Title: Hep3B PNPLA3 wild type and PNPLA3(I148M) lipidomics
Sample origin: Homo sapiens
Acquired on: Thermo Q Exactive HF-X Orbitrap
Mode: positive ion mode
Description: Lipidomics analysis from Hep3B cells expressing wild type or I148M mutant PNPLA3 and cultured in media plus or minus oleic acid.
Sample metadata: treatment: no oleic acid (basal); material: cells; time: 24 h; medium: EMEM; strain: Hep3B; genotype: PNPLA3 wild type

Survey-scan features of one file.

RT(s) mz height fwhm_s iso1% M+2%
1350 928.571 5.6e5 4 - -
1351 992.921 4.5e6 5 62 24
1351 957.825 1.8e6 6 83 40
1351 1059.972 6.1e5 11 - -
1352 826.743 2.5e6 5 66 20
1352 1007.899 9.1e5 11 73 -
1352 1058.969 5.3e5 11 - -
1353 986.885 6.0e5 33 - -
1353 880.870 5.8e5 5 50 -
1353 1172.960 5.5e5 5 82 -
1355 996.932 6.1e5 5 74 -
1357 998.892 1.6e6 5 72 46
1359 750.713 2.6e6 5 61 -
1359 946.916 1.2e6 9 80 -
1360 981.884 1.7e6 6 67 -
1360 1483.392 1.4e6 5 77 59
1360 1032.953 1.0e6 6 70 24
1361 1042.975 6.4e6 7 82 32
1362 703.654 7.7e5 193 - -
1362 1263.187 6.4e5 6 103 53
1363 920.901 6.9e6 6 63 22
1363 647.634 1.4e6 6 49 12
1363 925.856 7.5e5 6 68 -
1364 955.867 7.9e5 6 67 26
1364 1006.938 5.3e5 5 51 -
1365 1212.990 1.9e6 6 88 37
1366 1436.311 1.3e6 6 142 73
1366 1076.014 7.6e5 5 69 -
1366 780.723 6.2e5 6 61 -
1367 894.885 2.8e6 6 61 21
1367 621.619 1.5e6 7 48 -
1368 776.728 1.7e6 6 58 19
1368 1457.375 1.0e6 6 141 85
1368 1066.974 8.6e5 6 60 -
1368 1484.394 7.1e5 6 - -
1371 1021.913 2.6e6 6 65 26
1371 1072.984 1.5e6 6 75 26
1371 1037.888 8.3e5 6 60 23
1371 663.640 7.6e5 146 - -
1371 1040.958 6.5e5 6 83 -
1371 802.742 6.1e5 6 63 -
1374 995.898 6.6e6 6 65 25
1374 1046.969 3.1e6 8 78 34
1374 1011.869 1.9e6 6 73 31
1374 1027.912 8.8e5 169 - -
1374 828.758 7.6e5 6 60 -
1374 717.673 6.2e5 10 57 -
1375 760.584 9.3e5 196 - -
1375 577.518 8.6e5 7 52 -
1377 1379.328 1.9e6 5 96 62
1377 934.915 8.6e5 6 66 30
1377 546.285 7.9e5 186 - -
1377 698.681 5.3e5 4 45 -
1378 691.660 1.0e6 9 48 -
1379 969.883 4.6e6 6 59 23
1379 1020.952 2.6e6 6 69 27
1379 1030.974 1.5e6 14 84 -
1379 986.858 8.9e5 5 37 -
1383 738.713 6.2e5 7 - -
1386 1071.004 1.0e6 9 76 28
1388 1004.958 4.0e6 8 71 27
1390 1331.250 1.2e6 6 102 52
1391 1241.021 6.9e5 6 100 41
1393 778.744 1.5e6 6 - -
1393 948.931 1.3e6 7 73 27
1394 978.942 3.4e6 6 67 25
1394 760.689 8.8e5 31 - -
1397 922.915 8.1e5 6 73 26
1398 1044.990 2.6e6 16 82 31
1400 1492.372 2.1e6 6 112 63
1400 1104.046 1.0e6 6 80 43
1400 757.685 9.7e5 7 - -
1400 760.675 8.3e5 11 - -
1401 779.740 1.3e6 6 46 -
1401 808.754 1.1e6 6 61 25
1401 1470.396 7.7e5 6 92 47
1401 758.678 6.0e5 134 - -
1403 1513.438 7.0e5 6 132 102
1404 1281.053 2.7e6 6 99 40
1404 778.745 9.5e5 5 - -
1405 1023.929 6.4e5 8 70 33
1410 997.913 9.2e5 6 72 20
1410 1048.984 5.6e5 6 89 -
1415 1435.390 5.7e5 5 115 67
1416 369.352 3.4e6 9 30 5
1420 766.743 6.3e5 6 49 -
1428 1073.021 6.2e5 15 79 30
1430 760.689 9.6e5 95 - -
1433 1047.005 9.1e5 14 68 27
1441 1543.485 4.3e6 5 112 65
1441 780.759 3.1e6 7 67 20
1441 1548.435 6.1e5 6 126 67
1448 1020.988 9.6e5 6 61 26
1449 271.152 1.8e6 160 - -
1459 760.676 9.6e5 5 - -
1460 369.352 5.8e6 6 28 4
1460 1491.453 2.3e6 5 117 63
1460 754.744 7.5e5 7 59 -
1469 761.697 5.7e5 98 34 -
1470 211.133 7.8e5 185 - -
